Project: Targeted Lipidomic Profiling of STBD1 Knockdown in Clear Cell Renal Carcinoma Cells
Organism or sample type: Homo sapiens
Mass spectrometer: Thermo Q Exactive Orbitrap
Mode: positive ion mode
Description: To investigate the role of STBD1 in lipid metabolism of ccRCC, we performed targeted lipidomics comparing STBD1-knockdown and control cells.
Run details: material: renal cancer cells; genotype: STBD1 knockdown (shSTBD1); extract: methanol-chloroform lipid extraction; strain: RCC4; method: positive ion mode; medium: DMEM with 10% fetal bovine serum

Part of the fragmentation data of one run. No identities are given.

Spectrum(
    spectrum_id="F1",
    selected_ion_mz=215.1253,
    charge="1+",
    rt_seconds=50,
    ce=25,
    Mz=np.array([215.0917,215.1255,215.1696]),
    i=np.array([1,100,1])
)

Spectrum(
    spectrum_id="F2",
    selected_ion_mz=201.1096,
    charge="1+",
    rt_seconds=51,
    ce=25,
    Mz=np.array([81.0706,88.0763,89.0790,95.0862,113.0885,155.0704,201.1099]),
    i=np.array([1,1,1,1,1,1,100])
)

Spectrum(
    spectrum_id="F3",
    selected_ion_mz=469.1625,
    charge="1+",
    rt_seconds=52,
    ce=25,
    Mz=np.array([97.4807,262.9615,469.1625]),
    i=np.array([1,1,100])
)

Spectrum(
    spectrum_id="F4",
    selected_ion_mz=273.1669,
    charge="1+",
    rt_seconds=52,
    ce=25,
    Mz=np.array([273.0883,273.1073,273.1673,273.2293,273.2617]),
    i=np.array([1,1,100,1,2])
)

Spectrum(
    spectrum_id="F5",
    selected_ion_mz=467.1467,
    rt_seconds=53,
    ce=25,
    Mz=np.array([97.4842,219.6622,407.1711,467.1463]),
    i=np.array([5,4,4,100])
)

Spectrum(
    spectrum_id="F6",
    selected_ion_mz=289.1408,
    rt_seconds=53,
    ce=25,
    Mz=np.array([253.2328,289.1408]),
    i=np.array([3,100])
)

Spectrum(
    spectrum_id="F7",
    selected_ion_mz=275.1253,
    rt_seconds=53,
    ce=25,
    Mz=np.array([111.9026,114.0896,122.9245,164.9411,214.9873,275.1248]),
    i=np.array([3,3,12,3,3,100])
)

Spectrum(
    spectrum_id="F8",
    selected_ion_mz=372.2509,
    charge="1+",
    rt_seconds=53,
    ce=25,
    Mz=np.array([76.4633,97.4793,97.4847,178.7233,372.2462]),
    i=np.array([4,5,7,5,100])
)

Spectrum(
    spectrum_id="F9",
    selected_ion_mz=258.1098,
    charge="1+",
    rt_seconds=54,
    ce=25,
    Mz=np.array([86.0971,104.1075,125.0003,184.0734,258.1110]),
    i=np.array([3,100,4,5,30])
)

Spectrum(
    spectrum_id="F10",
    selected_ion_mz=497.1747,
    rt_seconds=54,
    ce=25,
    Mz=np.array([83.0614,387.4587,422.7310,497.1750]),
    i=np.array([8,6,6,100])
)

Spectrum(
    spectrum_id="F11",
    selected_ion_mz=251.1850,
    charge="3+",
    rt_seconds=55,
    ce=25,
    Mz=np.array([81.0705,87.0811,89.0604,93.0706,95.0860,97.1011,97.4808,99.0808,103.0761,109.1016,117.0915,121.1016,131.1072,133.0865,133.1016,135.0809,135.1169,149.1324,175.1335,215.1804,233.1904,241.9888]),
    i=np.array([17,14,48,12,11,10,26,10,25,22,100,19,12,17,21,25,11,11,16,39,27,19])
)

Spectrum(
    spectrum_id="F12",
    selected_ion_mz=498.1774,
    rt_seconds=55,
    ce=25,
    Mz=np.array([83.0608,117.8523,130.1681,152.8986,414.2517,448.2243,466.7277,498.1786]),
    i=np.array([63,51,50,50,58,52,50,100])
)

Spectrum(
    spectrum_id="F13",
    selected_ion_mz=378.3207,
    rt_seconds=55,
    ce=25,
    Mz=np.array([132.1018,171.1119,228.2313,272.2585,280.9514,295.1907,304.1919,316.2850,378.3207]),
    i=np.array([1,2,3,26,2,3,2,14,100])
)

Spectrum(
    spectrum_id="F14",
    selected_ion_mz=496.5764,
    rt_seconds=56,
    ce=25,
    Mz=np.array([83.0611,89.0605,106.9460,106.9650,438.1999]),
    i=np.array([55,91,58,57,100])
)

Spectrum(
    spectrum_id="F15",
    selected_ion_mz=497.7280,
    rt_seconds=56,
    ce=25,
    Mz=np.array([83.0611,84.0818,111.1510,119.0857]),
    i=np.array([100,39,40,48])
)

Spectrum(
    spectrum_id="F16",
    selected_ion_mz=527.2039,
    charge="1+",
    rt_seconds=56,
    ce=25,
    Mz=np.array([88.1126,113.1080,453.1712,524.1749,527.2048]),
    i=np.array([5,14,5,4,100])
)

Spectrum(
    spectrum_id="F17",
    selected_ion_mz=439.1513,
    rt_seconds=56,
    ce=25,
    Mz=np.array([119.0859]),
    i=np.array([100])
)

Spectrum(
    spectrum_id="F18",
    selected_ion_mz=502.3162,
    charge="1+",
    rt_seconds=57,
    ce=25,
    Mz=np.array([88.1128,97.4836,119.0861]),
    i=np.array([100,1,3])
)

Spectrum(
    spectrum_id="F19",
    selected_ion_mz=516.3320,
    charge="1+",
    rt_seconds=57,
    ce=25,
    Mz=np.array([85.1018,102.1283,119.0859,135.0806]),
    i=np.array([3,100,8,1])
)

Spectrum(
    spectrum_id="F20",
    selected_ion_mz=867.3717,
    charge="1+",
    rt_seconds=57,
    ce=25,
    Mz=np.array([453.1677]),
    i=np.array([100])
)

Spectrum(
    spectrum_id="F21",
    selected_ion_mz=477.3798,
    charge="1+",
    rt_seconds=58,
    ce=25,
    Mz=np.array([97.4832,102.1283]),
    i=np.array([1,100])
)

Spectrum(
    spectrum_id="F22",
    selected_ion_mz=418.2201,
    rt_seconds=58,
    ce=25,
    Mz=np.array([91.0548,92.0583,119.0859,120.0893,121.0926,122.0960,133.0650,134.0685]),
    i=np.array([2,1,100,90,25,3,1,1])
)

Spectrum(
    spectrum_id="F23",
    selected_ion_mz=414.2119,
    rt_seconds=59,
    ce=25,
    Mz=np.array([91.0548,119.0859,133.0650,414.2157]),
    i=np.array([1,100,1,56])
)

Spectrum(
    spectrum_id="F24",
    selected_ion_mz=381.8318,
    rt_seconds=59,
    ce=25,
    Mz=np.array([119.0857,123.9971,194.8297,219.9507]),
    i=np.array([100,26,22,27])
)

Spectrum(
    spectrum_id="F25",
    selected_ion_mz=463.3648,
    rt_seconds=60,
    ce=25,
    Mz=np.array([88.1128,119.0860,120.0893]),
    i=np.array([100,3,2])
)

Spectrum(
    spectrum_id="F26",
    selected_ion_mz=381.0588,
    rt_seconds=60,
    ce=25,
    Mz=np.array([97.4811,118.5062,119.0855,155.6517,219.9937,250.2027]),
    i=np.array([51,35,100,35,35,38])
)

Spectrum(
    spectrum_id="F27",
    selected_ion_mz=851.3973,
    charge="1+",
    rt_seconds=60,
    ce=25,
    Mz=np.array([437.1939]),
    i=np.array([100])
)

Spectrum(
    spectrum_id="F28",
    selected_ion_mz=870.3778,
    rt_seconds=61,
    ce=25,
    Mz=np.array([121.0653,131.0044,156.1379,156.1506,159.0781,176.9816,203.1206,436.9841,453.1666,454.1717,455.1693,456.1716,546.3200,748.9698]),
    i=np.array([3,3,3,3,3,3,3,3,18,46,100,83,4,3])
)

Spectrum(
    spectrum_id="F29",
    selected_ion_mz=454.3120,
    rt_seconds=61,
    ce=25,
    Mz=np.array([97.4835,119.0860]),
    i=np.array([89,100])
)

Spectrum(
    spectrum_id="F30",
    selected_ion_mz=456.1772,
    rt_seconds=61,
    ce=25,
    Mz=np.array([114.0369,114.0453,119.0857,456.1710]),
    i=np.array([1,1,1,100])
)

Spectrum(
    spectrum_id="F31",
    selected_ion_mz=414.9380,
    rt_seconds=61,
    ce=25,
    Mz=np.array([91.0549,119.0859,133.0650,135.0807]),
    i=np.array([2,100,1,1])
)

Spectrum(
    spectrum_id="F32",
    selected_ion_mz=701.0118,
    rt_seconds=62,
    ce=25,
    Mz=np.array([153.9050,179.0372,314.1114,370.9987,437.1929]),
    i=np.array([73,62,64,80,100])
)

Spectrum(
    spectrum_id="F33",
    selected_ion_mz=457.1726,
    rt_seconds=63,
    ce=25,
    Mz=np.array([119.0859,131.1745,134.1473,457.1728]),
    i=np.array([59,2,2,100])
)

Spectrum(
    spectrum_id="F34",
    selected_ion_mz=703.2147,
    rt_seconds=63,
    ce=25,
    Mz=np.array([117.9479,119.0860,186.8575,381.9891,394.4584,650.2342]),
    i=np.array([24,100,22,26,25,24])
)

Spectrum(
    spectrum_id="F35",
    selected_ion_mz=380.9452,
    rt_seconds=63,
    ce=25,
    Mz=np.array([79.2757,119.0858,144.0635,230.0220]),
    i=np.array([40,100,45,39])
)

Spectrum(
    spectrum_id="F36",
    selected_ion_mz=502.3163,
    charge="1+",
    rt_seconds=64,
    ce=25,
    Mz=np.array([88.1128,119.0861]),
    i=np.array([100,2])
)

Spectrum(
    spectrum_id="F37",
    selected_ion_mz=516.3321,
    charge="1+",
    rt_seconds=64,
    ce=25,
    Mz=np.array([85.1019,102.1283,119.0859,135.0806]),
    i=np.array([5,100,10,1])
)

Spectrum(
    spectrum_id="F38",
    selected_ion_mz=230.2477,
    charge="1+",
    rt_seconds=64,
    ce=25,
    Mz=np.array([212.2372,230.2480]),
    i=np.array([3,100])
)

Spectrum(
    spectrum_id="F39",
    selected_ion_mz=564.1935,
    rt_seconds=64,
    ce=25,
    Mz=np.array([76.8850,118.0302,119.0857,150.0132,191.9189,246.9313,282.7599]),
    i=np.array([45,50,85,100,49,48,51])
)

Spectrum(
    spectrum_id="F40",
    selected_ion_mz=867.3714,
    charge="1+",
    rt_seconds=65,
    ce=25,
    Mz=np.array([453.1678]),
    i=np.array([100])
)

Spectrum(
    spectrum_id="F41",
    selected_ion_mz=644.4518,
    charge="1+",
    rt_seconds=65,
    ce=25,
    Mz=np.array([230.2481]),
    i=np.array([100])
)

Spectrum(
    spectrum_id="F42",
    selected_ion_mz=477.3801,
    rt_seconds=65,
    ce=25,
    Mz=np.array([102.1283,119.0855,120.0892]),
    i=np.array([100,4,2])
)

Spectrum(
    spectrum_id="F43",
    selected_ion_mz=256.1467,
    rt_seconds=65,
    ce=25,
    Mz=np.array([88.0763,102.0919]),
    i=np.array([84,100])
)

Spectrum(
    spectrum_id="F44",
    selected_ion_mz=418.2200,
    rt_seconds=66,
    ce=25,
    Mz=np.array([91.0549,92.0580,119.0859,120.0892,121.0925,122.0962,135.0803,136.0842]),
    i=np.array([2,1,100,89,25,4,1,1])
)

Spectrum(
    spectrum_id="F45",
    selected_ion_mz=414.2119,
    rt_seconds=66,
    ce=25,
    Mz=np.array([91.0550,119.0859,133.0652,135.0809]),
    i=np.array([1,100,2,2])
)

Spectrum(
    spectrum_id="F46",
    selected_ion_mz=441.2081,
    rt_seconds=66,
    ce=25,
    Mz=np.array([91.0551,119.0859,120.0892,133.0650,441.2037]),
    i=np.array([1,100,2,1,2])
)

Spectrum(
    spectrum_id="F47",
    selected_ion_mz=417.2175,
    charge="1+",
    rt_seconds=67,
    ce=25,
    Mz=np.array([91.0549,92.0582,119.0859,120.0892,121.0925,135.0806]),
    i=np.array([2,1,100,65,18,1])
)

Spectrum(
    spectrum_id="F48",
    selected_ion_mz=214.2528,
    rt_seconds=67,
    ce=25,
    Mz=np.array([214.2192,214.2530]),
    i=np.array([1,100])
)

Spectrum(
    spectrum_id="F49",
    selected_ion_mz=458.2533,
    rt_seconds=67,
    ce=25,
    Mz=np.array([119.0858,120.0893,135.0806,161.1324,162.1358,232.1013,436.2245]),
    i=np.array([100,13,17,16,13,4,4])
)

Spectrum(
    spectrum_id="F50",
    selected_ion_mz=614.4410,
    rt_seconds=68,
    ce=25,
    Mz=np.array([89.0602,119.0856,133.0863,162.8656,200.2003,200.2062,200.2374,346.2616,480.3316]),
    i=np.array([2,2,2,1,2,1,100,2,6])
)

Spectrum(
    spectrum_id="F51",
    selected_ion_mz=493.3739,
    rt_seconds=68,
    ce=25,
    Mz=np.array([102.1282,153.9911,154.9743,274.2319,391.0335]),
    i=np.array([100,1,1,1,1])
)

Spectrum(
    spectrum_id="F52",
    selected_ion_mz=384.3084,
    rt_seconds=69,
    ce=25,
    Mz=np.array([79.5274,97.4794,97.4861,104.4683,117.7405,125.1517,147.8093,240.4657,282.6550,384.3076]),
    i=np.array([1,5,3,1,1,1,1,1,2,100])
)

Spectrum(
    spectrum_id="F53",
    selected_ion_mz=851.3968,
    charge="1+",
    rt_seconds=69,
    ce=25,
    Mz=np.array([129.1469,169.0750,437.1939,437.2422]),
    i=np.array([1,1,100,1])
)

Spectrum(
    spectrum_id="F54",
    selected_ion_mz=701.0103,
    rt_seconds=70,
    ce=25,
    Mz=np.array([84.0848,162.0831,194.8935,256.1615,276.9012]),
    i=np.array([94,97,94,98,100])
)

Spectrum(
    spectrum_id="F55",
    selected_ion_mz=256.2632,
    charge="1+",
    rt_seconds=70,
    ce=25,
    Mz=np.array([88.0763,256.2635]),
    i=np.array([1,100])
)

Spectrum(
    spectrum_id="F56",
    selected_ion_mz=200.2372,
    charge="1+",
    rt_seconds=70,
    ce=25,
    Mz=np.array([85.1019,200.2375]),
    i=np.array([2,100])
)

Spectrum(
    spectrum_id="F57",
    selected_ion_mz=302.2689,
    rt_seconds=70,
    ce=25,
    Mz=np.array([106.0865,112.1452,230.2471,240.2375,256.2630,284.2945,290.7349,302.2690]),
    i=np.array([4,2,4,2,11,4,2,100])
)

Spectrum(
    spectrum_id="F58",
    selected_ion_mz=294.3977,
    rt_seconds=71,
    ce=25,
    Mz=np.array([97.0286,101.1317,133.0651]),
    i=np.array([18,11,100])
)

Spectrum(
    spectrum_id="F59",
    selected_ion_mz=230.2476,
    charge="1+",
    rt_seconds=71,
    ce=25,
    Mz=np.array([212.2371,230.2481]),
    i=np.array([3,100])
)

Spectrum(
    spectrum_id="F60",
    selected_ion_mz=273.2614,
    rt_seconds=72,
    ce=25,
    Mz=np.array([100.0755,101.0787,255.2513,273.2619]),
    i=np.array([2,2,100,53])
)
